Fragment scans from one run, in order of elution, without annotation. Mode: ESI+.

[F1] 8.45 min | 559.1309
ProductMz | 559.1307 | 357.0718 | 301.0572 | 355.0681 | 225.0620 | 286.0055 | 300.0598 | 223.0645 | 356.0722 | 224.0646 | 287.0038 | 227.0441 | 302.0578 | 285.0101 | 268.9918 | 299.0598 | 358.0707 | 359.0648 | 226.0531 | 73.0485 | 91.0571 | 184.8945
I(rel) | 100 | 15 | 8 | 7 | 7 | 5 | 5 | 5 | 5 | 5 | 4 | 4 | 3 | 3 | 3 | 3 | 3 | 3 | 2 | 2 | 2 | 2

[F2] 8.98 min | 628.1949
ProductMz | 355.0700 | 223.0640 | 285.0093 | 299.0629 | 371.1023 | 356.0711 | 359.0290 | 300.0643 | 225.0427 | 267.0018 | 429.0899 | 287.0080 | 357.0653 | 625.0344 | 281.0533 | 167.0554 | 286.0091 | 224.0633 | 341.0169 | 360.0305 | 297.0824 | 267.9988
I(rel) | 100 | 46 | 35 | 29 | 26 | 22 | 21 | 19 | 16 | 13 | 11 | 11 | 11 | 10 | 10 | 10 | 10 | 10 | 9 | 9 | 8 | 8

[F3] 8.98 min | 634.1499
ProductMz | 634.1479 | 357.0706 | 288.0090 | 225.0638 | 358.0669 | 223.0661 | 95.1052 | 227.0325 | 287.0035 | 283.0469 | 299.0606 | 631.4927
I(rel) | 100 | 12 | 8 | 7 | 6 | 6 | 6 | 4 | 4 | 4 | 4 | 4

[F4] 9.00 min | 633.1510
ProductMz | 633.1498 | 357.0667 | 355.0695 | 223.0632 | 358.0673 | 356.0698 | 299.0612 | 301.0590 | 300.0646 | 224.0629 | 225.0589 | 287.0077 | 285.0103 | 227.0383 | 266.9998 | 373.1009 | 361.0305 | 286.0097 | 73.0477 | 359.0668 | 167.0544 | 372.1000
I(rel) | 100 | 16 | 9 | 7 | 7 | 6 | 6 | 6 | 5 | 5 | 4 | 3 | 3 | 3 | 3 | 3 | 2 | 2 | 2 | 2 | 2 | 2

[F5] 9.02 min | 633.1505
ProductMz | 633.1489 | 357.0688 | 223.0635 | 355.0693 | 356.0713 | 358.0682 | 299.0641 | 300.0651 | 285.0087 | 361.0229 | 286.0116 | 287.0049 | 301.0634 | 225.0629 | 373.0986 | 225.0472 | 227.0442 | 283.0520 | 268.9972 | 360.0307 | 226.0450 | 73.0483
I(rel) | 100 | 17 | 9 | 8 | 7 | 6 | 6 | 6 | 5 | 5 | 4 | 4 | 4 | 4 | 3 | 3 | 3 | 3 | 3 | 3 | 3 | 3

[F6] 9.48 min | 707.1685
ProductMz | 707.1682 | 357.0675 | 355.0697 | 356.0730 | 223.0632 | 359.0273 | 361.0290 | 225.0589 | 299.0620 | 300.0615 | 285.0076 | 301.0602 | 373.1021 | 371.1035 | 224.0641 | 358.0724 | 431.0900 | 149.0453 | 360.0301 | 297.0812 | 430.0856 | 287.0074
I(rel) | 100 | 15 | 12 | 9 | 9 | 7 | 7 | 7 | 6 | 6 | 5 | 5 | 4 | 4 | 4 | 4 | 4 | 3 | 3 | 3 | 2 | 2

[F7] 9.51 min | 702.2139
ProductMz | 355.0698 | 299.0621 | 223.0643 | 359.0283 | 356.0720 | 285.0088 | 371.1018 | 357.0683 | 429.0889 | 360.0308 | 225.0430 | 341.0190 | 300.0620 | 297.0809 | 430.0875 | 281.0507 | 267.0010 | 372.0998 | 301.0591 | 149.0452 | 224.0652 | 361.0293
I(rel) | 100 | 50 | 49 | 39 | 34 | 30 | 26 | 23 | 21 | 20 | 17 | 14 | 13 | 12 | 11 | 11 | 11 | 10 | 9 | 9 | 8 | 8

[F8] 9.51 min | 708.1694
ProductMz | 708.1693 | 357.0664 | 358.0695 | 356.0692 | 223.0643 | 301.0601 | 355.0740 | 373.0958 | 361.0253 | 362.0271 | 225.0610 | 372.1004 | 283.0512 | 359.0277 | 286.0133 | 284.8124 | 302.0613 | 224.0641 | 287.0085 | 225.0213 | 342.7702 | 300.0686
I(rel) | 100 | 9 | 8 | 7 | 6 | 6 | 4 | 4 | 4 | 4 | 3 | 3 | 2 | 2 | 2 | 2 | 2 | 2 | 2 | 2 | 2 | 2

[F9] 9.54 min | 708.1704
ProductMz | 708.1683 | 362.0241 | 358.0681 | 357.0646 | 356.0718 | 355.0670 | 361.0263 | 225.0580 | 301.0614 | 223.0617 | 373.1105 | 344.0140 | 360.0365 | 282.0536 | 288.0053 | 287.0035 | 371.1016 | 359.0347 | 242.8463 | 372.1063 | 209.0772 | 285.0043
I(rel) | 100 | 11 | 9 | 9 | 8 | 7 | 7 | 6 | 5 | 5 | 5 | 5 | 4 | 4 | 3 | 3 | 3 | 3 | 3 | 3 | 3 | 3

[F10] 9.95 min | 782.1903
ProductMz | 782.1883 | 357.0690 | 299.0612 | 361.0281 | 355.0733 | 358.0709 | 373.0987 | 356.0712 | 301.0590 | 300.0630 | 432.0833 | 359.0299 | 359.0684 | 285.0114 | 360.0310 | 431.0858 | 371.0975 | 223.0626 | 374.0987 | 372.1039 | 302.0630 | 226.0544
I(rel) | 100 | 30 | 19 | 17 | 16 | 14 | 12 | 12 | 11 | 11 | 9 | 9 | 9 | 8 | 8 | 8 | 7 | 6 | 6 | 5 | 5 | 5

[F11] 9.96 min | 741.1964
ProductMz | 299.0612 | 359.0291 | 281.0525 | 300.0616 | 239.0943 | 225.0425 | 167.0562 | 355.0710 | 360.0298 | 149.0459 | 341.0201 | 344.9774 | 415.0346 | 361.0277 | 301.0594 | 150.0452 | 416.0349 | 147.0656 | 429.0887 | 221.0860 | 285.0094 | 240.1010
I(rel) | 100 | 57 | 38 | 29 | 27 | 25 | 24 | 24 | 20 | 19 | 18 | 17 | 17 | 17 | 16 | 14 | 13 | 13 | 13 | 12 | 11 | 11

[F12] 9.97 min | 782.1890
ProductMz | 782.1890 | 357.0671 | 361.0266 | 356.0713 | 355.0691 | 358.0672 | 299.0633 | 301.0605 | 223.0648 | 359.0296 | 360.0240 | 300.0613 | 373.0974 | 287.0066 | 374.0981 | 225.0615 | 286.0135 | 372.1031 | 431.0844 | 430.0883 | 302.0616 | 285.0065
I(rel) | 100 | 36 | 22 | 20 | 17 | 16 | 15 | 14 | 13 | 12 | 11 | 9 | 9 | 9 | 8 | 8 | 7 | 7 | 7 | 7 | 6 | 6

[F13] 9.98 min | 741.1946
ProductMz | 299.0602 | 359.0284 | 239.0940 | 415.0359 | 167.0540 | 281.0520 | 355.0641 | 300.0622 | 149.0455 | 147.0661 | 344.9779 | 341.0162 | 225.0422 | 360.0320 | 73.0488 | 429.0858 | 301.0583 | 361.0250 | 295.0998 | 168.0567 | 285.0110 | 148.0696
I(rel) | 100 | 53 | 27 | 25 | 24 | 21 | 21 | 20 | 18 | 17 | 16 | 15 | 14 | 13 | 11 | 9 | 9 | 9 | 8 | 8 | 8 | 8

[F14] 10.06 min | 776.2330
ProductMz | 355.0713 | 359.0273 | 356.0681 | 299.0646 | 371.1022 | 429.0898 | 223.0641 | 285.0103 | 357.0709 | 281.0500 | 300.0649 | 372.1057 | 373.0924 | 341.0145 | 167.0555 | 286.0104 | 360.0332 | 445.1240 | 297.0807 | 225.0451 | 361.0324 | 417.0336
I(rel) | 100 | 39 | 37 | 37 | 34 | 33 | 27 | 26 | 17 | 15 | 14 | 14 | 14 | 13 | 12 | 12 | 12 | 10 | 10 | 9 | 7 | 6

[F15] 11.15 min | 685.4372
ProductMz | 685.4349 | 299.0676 | 683.4106 | 123.0464 | 209.0789 | 225.0436 | 235.1333
I(rel) | 100 | 6 | 6 | 6 | 5 | 5 | 4

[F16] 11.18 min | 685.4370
ProductMz | 685.4362 | 223.0685 | 123.0442 | 267.1161 | 683.4235
I(rel) | 100 | 2 | 2 | 1 | 1

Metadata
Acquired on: maXis
Run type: pooled QC
Data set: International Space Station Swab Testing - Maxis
